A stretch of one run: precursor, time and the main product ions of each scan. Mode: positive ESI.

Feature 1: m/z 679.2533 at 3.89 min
# mz|Height
337.1067|62
337.2430|3
338.1072|14
365.1378|100
366.1430|16
367.1368|4

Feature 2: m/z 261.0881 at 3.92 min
# mz|Height
139.1057|72
173.9525|56
201.9568|67
216.9359|44
219.9633|61
225.0521|100

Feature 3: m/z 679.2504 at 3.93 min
# mz|Height
337.1056|58
338.1105|11
339.1081|3
365.1352|100
366.1395|26
367.1404|3

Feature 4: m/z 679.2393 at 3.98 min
# mz|Height
337.1067|52
338.1048|13
365.1352|100
366.1395|28
407.0515|4

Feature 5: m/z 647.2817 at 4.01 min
# mz|Height
337.1057|100
338.1092|8
437.1944|98
438.1953|30
439.2054|5
644.0076|4

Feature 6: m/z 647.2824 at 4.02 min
# mz|Height
337.1050|100
338.1078|10
437.1941|100
438.1986|31
644.0015|6

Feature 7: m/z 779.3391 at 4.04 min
# mz|Height
84.0475|6
97.0591|6
179.0846|5
214.7485|6
233.0728|4
245.0382|5
266.8078|6
285.0318|6
311.0435|5
365.1354|14
400.2633|7
407.2219|5
437.1947|100
438.2025|37
439.2163|6
454.5082|5
566.5417|5
569.1081|7
606.6649|5
666.9886|6
757.0890|5
775.0922|5

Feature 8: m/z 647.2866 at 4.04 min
# mz|Height
337.1043|100
338.1112|21
437.1934|55
438.1917|17
644.0112|4

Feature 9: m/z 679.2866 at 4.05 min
# mz|Height
232.0704|3
337.1035|59
338.1074|10
365.1365|100
366.1421|27
437.1941|3

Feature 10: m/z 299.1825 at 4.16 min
# mz|Height
114.9427|4
131.0455|4
165.0929|5
173.0755|4
178.0542|3
200.0642|5
201.1142|3
223.9449|3
233.0807|3
239.1234|4
251.1114|4
253.1786|12
256.0865|4
262.0710|4
264.2675|4
267.9604|4
283.0133|5
297.1842|4
299.1815|100

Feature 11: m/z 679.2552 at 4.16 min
# mz|Height
337.1052|33
338.1084|11
365.1361|100
366.1388|17
367.1479|5

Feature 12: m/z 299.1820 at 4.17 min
# mz|Height
115.0688|6
121.0964|4
141.0474|6
165.1604|4
203.1656|7
230.9379|3
254.1790|4
261.9306|6
264.0215|5
267.0582|3
273.0326|5
274.9417|3
279.2099|3
282.1384|3
287.1395|4
288.0452|5
297.1422|3
297.2348|4
299.1844|100

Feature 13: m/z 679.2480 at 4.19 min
# mz|Height
337.1060|44
338.1064|12
365.1370|100
366.1354|30

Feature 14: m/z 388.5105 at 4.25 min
# mz|Height
150.0256|85
150.9800|70
284.6977|70
296.3328|100
346.9577|67
381.1787|67

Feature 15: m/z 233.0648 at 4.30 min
# mz|Height
160.9890|38
173.0190|44
193.1010|39
197.0126|36
209.0614|100

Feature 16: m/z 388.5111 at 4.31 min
# mz|Height
122.0555|68
215.0234|56
223.0549|56
259.0158|63
285.0683|41
312.9431|100
313.1998|41
329.1869|88
333.2067|59
346.0334|61
356.1334|56

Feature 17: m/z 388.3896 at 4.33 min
# mz|Height
91.0496|5
149.0402|4
162.0878|5
171.0997|5
175.0882|6
254.9610|5
283.0904|6
285.0682|5
289.1512|5
296.3401|11
312.9687|5
328.0908|5
337.9392|8
342.6754|5
351.3846|6
367.1184|4
371.0179|5
388.3932|100

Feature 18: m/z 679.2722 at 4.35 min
# mz|Height
337.1051|45
338.1066|10
365.1371|100
366.1392|20
367.1493|4

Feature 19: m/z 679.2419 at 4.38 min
# mz|Height
225.0201|3
337.1040|74
338.1069|19
365.1353|100
366.1411|32
367.1392|3

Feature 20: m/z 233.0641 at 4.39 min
# mz|Height
106.0331|15
167.9502|16
177.0002|15
179.0953|21
209.0618|100
209.9666|27
229.1217|24

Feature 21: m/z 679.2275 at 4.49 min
# mz|Height
337.1035|37
338.1075|4
365.1342|100
366.1374|32
367.1469|5

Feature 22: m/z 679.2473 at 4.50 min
# mz|Height
337.1055|51
338.1043|9
339.1182|5
365.1367|100
366.1393|21
367.1391|4

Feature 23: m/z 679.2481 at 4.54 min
# mz|Height
337.1051|38
338.1079|12
365.1370|100
366.1373|31

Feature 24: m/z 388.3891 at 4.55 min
# mz|Height
135.0235|49
177.0648|67
184.9845|54
215.0152|46
219.8746|44
223.0659|44
225.0265|59
296.3199|90
297.3424|90
300.0611|44
320.1337|100
321.1320|77
326.9917|64
360.0296|56
386.2643|87
386.3403|54

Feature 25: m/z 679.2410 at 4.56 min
# mz|Height
337.1054|54
338.1047|10
365.1362|100
366.1384|18

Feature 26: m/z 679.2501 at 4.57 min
# mz|Height
337.1050|53
338.1050|11
365.1355|100
366.1385|25

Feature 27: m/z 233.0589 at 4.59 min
# mz|Height
105.0298|100
131.9737|31
148.9881|65
149.9978|63
150.9279|31
160.9906|50
163.0728|42
168.9457|48
187.0256|40
211.9422|37
215.0199|35

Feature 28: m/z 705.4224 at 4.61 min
# mz|Height
99.0351|6
117.0871|6
157.0710|6
215.1302|6
241.1359|6
335.2495|6
365.1363|63
366.1414|26
395.0845|5
404.0582|7
407.0519|22
409.0636|6
476.4340|6
501.0596|8
535.0623|6
563.2343|6
644.0072|14
648.9626|6
694.4534|6
694.9530|6
703.4605|6
705.4216|100

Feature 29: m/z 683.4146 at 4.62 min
# mz|Height
85.0976|9
177.1090|9
221.1774|10
233.1336|9
238.0843|9
239.0852|9
294.8176|13
337.1020|80
338.1065|100
365.1373|89
366.1438|70
367.1397|18
373.9138|15
395.2377|8
404.2785|9
426.3297|10
467.1529|9
550.1669|10
635.3763|9
659.2629|9
680.9042|9
681.5607|11

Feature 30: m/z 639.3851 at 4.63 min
# mz|Height
133.0795|9
193.1041|10
221.1356|19
228.8304|11
241.1108|8
241.1355|7
277.2105|7
291.2159|8
299.1524|9
309.6894|10
337.1111|13
342.2165|8
367.2743|8
387.0078|7
399.1344|11
411.3634|9
577.7592|11
596.1281|8
598.0541|7
609.0446|7
636.9072|30
639.3813|100

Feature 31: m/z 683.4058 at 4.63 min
# mz|Height
144.0635|7
149.0087|6
321.1660|6
337.1053|62
338.1090|32
339.1124|7
351.8098|7
365.1355|82
366.1412|100
367.1402|13
522.4158|7
564.8595|8
566.6670|7
572.6960|8
603.0550|7
605.0676|7
637.3085|6
669.3536|7
680.3856|8
680.9432|10
681.4644|9
683.4116|44

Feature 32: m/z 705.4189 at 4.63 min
# mz|Height
215.1019|8
337.1099|8
348.8443|7
365.1385|100
379.9810|7
383.1270|8
393.0424|8
407.0595|14
426.0089|7
441.2789|6
487.3419|6
500.1934|7
516.4211|9
592.5145|7
615.1908|8
635.8700|8
638.0572|6
644.0073|16
660.5156|9
681.3677|11
688.0330|9
702.4084|14

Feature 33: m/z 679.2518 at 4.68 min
# mz|Height
337.1067|59
338.1101|17
339.1082|5
365.1350|100
366.1395|19
367.1470|3

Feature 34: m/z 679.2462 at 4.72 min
# mz|Height
142.9483|3
333.1321|3
337.1049|57
338.1078|10
365.0886|4
365.1371|100
366.1380|30
677.0479|4

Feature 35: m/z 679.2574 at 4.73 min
# mz|Height
337.1041|53
338.1049|12
365.1354|100
366.1394|25
367.1325|5

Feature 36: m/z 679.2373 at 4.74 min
# mz|Height
337.1034|45
338.1118|14
365.1365|100
366.1420|26
367.1597|3

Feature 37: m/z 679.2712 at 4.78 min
# mz|Height
337.1039|42
338.1078|7
365.1361|100
366.1432|21

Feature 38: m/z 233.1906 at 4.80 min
# mz|Height
105.0285|25
210.9598|29
212.1043|29
218.0686|23
218.1612|23
233.1910|100

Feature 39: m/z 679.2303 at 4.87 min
# mz|Height
337.1040|44
338.1067|13
339.1171|3
365.1377|100
366.1368|24

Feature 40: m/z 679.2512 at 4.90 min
# mz|Height
337.1056|52
338.1057|10
365.1360|100
366.1422|26

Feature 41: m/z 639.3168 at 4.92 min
# mz|Height
175.1311|8
207.1265|7
247.8326|7
267.1750|6
273.1883|9
302.2016|5
304.9178|5
325.1974|65
326.2019|8
337.1041|100
338.1042|11
351.2235|8
379.3344|6
400.1126|8
409.2652|17
480.4950|5
496.3337|7
516.3268|5
526.2996|5
574.8676|5
575.0844|6
605.5529|6

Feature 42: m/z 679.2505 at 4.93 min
# mz|Height
337.1047|43
338.1040|10
365.1359|100
366.1409|26

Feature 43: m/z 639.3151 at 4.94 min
# mz|Height
111.0817|7
215.1483|9
267.1779|16
286.8604|9
302.2137|9
325.2005|100
326.2021|24
327.1936|8
329.1586|10
337.1040|91
338.1121|20
339.0991|9
351.2298|10
389.2389|9
409.2744|11
438.2867|10
448.3188|7
496.3352|7
553.2942|8
563.3386|7
601.8961|10
635.4262|7

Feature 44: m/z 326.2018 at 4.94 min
# mz|Height
98.9917|12
145.0637|10
228.0318|11
269.1443|9
270.1386|11
270.8524|8
277.0979|10
321.9329|10
323.7102|7
326.2021|100

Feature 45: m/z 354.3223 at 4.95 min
# mz|Height
84.9237|14
95.0117|12
100.1162|12
105.0242|12
121.0635|10
127.0831|10
131.0802|30
142.0157|12
145.1038|14
153.0829|10
171.0280|12
210.2302|11
229.2115|14
240.9177|10
296.0605|11
313.2822|32
331.3065|100
332.2981|19
337.2901|15
349.3145|12
352.3431|14
354.3209|72

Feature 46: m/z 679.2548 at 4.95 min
# mz|Height
337.1048|55
338.1088|13
365.1355|100
366.1398|31
367.1422|7

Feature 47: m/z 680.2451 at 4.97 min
# mz|Height
337.1037|44
338.1082|7
365.1370|100
366.1410|18
367.1426|8

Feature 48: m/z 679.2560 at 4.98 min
# mz|Height
337.1038|53
338.1123|11
365.1351|100
366.1396|26

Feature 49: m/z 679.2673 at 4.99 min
# mz|Height
337.0667|3
337.1050|51
338.1087|8
365.1373|100
366.1403|29

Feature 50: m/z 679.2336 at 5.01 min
# mz|Height
337.1041|64
365.1370|100
366.1393|20

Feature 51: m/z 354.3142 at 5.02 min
# mz|Height
95.0127|11
97.0962|21
117.0684|17
127.1083|10
147.0827|24
167.1221|16
212.9685|22
243.2058|19
258.1584|17
264.1590|13
283.1750|12
296.1542|14
313.2869|45
314.3040|15
329.2843|12
331.2478|14
331.3033|100
332.3000|19
349.2994|11
349.3208|11
352.7900|18
354.3186|76

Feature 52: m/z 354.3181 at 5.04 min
# mz|Height
77.9939|20
93.0293|23
95.0125|16
113.0201|19
113.0716|17
117.0726|19
135.0878|19
151.0919|18
163.0696|23
217.0364|19
251.2692|18
253.1384|18
273.8808|17
295.1929|28
305.2458|21
313.2929|52
315.3080|23
331.3052|100
331.6793|17
332.2938|34
349.3191|30
354.3192|70

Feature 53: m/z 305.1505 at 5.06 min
# mz|Height
81.0677|100
97.0608|44
250.9041|39
278.8100|68
285.0243|90
300.8549|49
303.2025|61

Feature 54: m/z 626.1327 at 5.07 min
# mz|Height
108.0817|3
117.0907|4
541.0067|4
622.0258|14
623.0329|100
624.0378|14

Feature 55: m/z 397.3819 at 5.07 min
# mz|Height
117.9592|13
121.1022|16
145.0984|13
147.1184|15
159.1145|14
161.1254|30
167.1415|16
217.1898|13
243.2212|15
275.2671|13
295.2805|19
295.9571|15
301.2912|12
335.9872|12
337.1050|100
338.2973|16
339.1348|15
357.9985|13
367.9904|16
373.8978|16
390.2066|16
395.3676|18

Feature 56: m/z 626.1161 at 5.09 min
# mz|Height
117.0890|3
541.0047|5
622.0273|16
623.0327|100
624.0347|21

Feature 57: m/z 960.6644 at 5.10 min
# mz|Height
150.0633|21
157.0209|13
300.8920|9
307.2330|11
337.0834|12
339.0427|13
341.2123|11
389.1580|10
411.0239|13
446.2399|15
454.0177|10
536.3474|9
639.1419|12
722.4299|9
751.5004|13
833.0038|15
935.3861|11
952.0800|10
956.7437|10
958.2062|10
958.6890|22
960.6730|100

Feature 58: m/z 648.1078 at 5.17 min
# mz|Height
337.1047|100
338.1078|16
648.1076|14

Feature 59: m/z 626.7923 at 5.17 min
# mz|Height
101.0934|10
108.0816|6
117.0859|26
121.0786|5
137.1026|17
175.1317|16
195.1554|8
243.9417|5
267.9393|7
268.9801|6
272.9409|8
289.9596|6
291.2138|8
337.1019|10
394.9782|6
414.9876|6
474.3580|5
559.0139|6
622.0031|6
623.0339|100
624.0381|86
625.0362|15

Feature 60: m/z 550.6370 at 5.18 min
# mz|Height
184.0702|6
189.1265|4
233.1106|6
287.0810|3
297.1051|5
309.1905|3
331.2632|4
337.1040|9
337.1472|4
338.1097|17
339.0417|3
339.8028|3
359.1033|4
371.0992|3
401.0112|3
468.2019|3
474.7761|4
506.0910|4
529.9858|3
548.2305|3
548.6009|5
550.6288|100

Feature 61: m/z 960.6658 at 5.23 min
# mz|Height
117.0890|6
129.0950|7
160.9574|6
289.1475|6
337.1031|15
370.1846|7
440.8824|7
445.2328|7
505.3541|8
648.6486|8
687.3190|8
741.4816|7
750.8819|6
771.0248|7
787.3305|8
853.5837|7
887.8943|7
928.2355|7
958.2125|12
958.6641|14
959.1381|9
960.6603|100

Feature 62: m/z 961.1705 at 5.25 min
# mz|Height
184.0870|5
244.1630|7
257.0393|5
265.0959|6
281.0956|6
337.1023|5
338.1066|6
343.2159|5
352.1745|4
379.0015|6
644.4340|4
645.3991|7
729.0100|5
864.3034|5
917.9542|4
941.7714|5
957.6227|4
958.1747|6
958.7125|6
958.8235|5
959.1970|5
961.1688|100

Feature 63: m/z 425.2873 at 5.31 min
# mz|Height
152.9965|8
177.1733|5
182.9905|6
184.8909|6
253.1805|9
265.2499|10
303.0508|10
315.1186|6
341.0910|6
366.1450|13
411.3559|6
423.2182|7
425.2858|100

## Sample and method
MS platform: maXis
Study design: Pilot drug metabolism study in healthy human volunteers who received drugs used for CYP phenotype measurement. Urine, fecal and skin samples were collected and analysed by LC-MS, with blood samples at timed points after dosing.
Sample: run type: blank
Study: DrugMetabolism
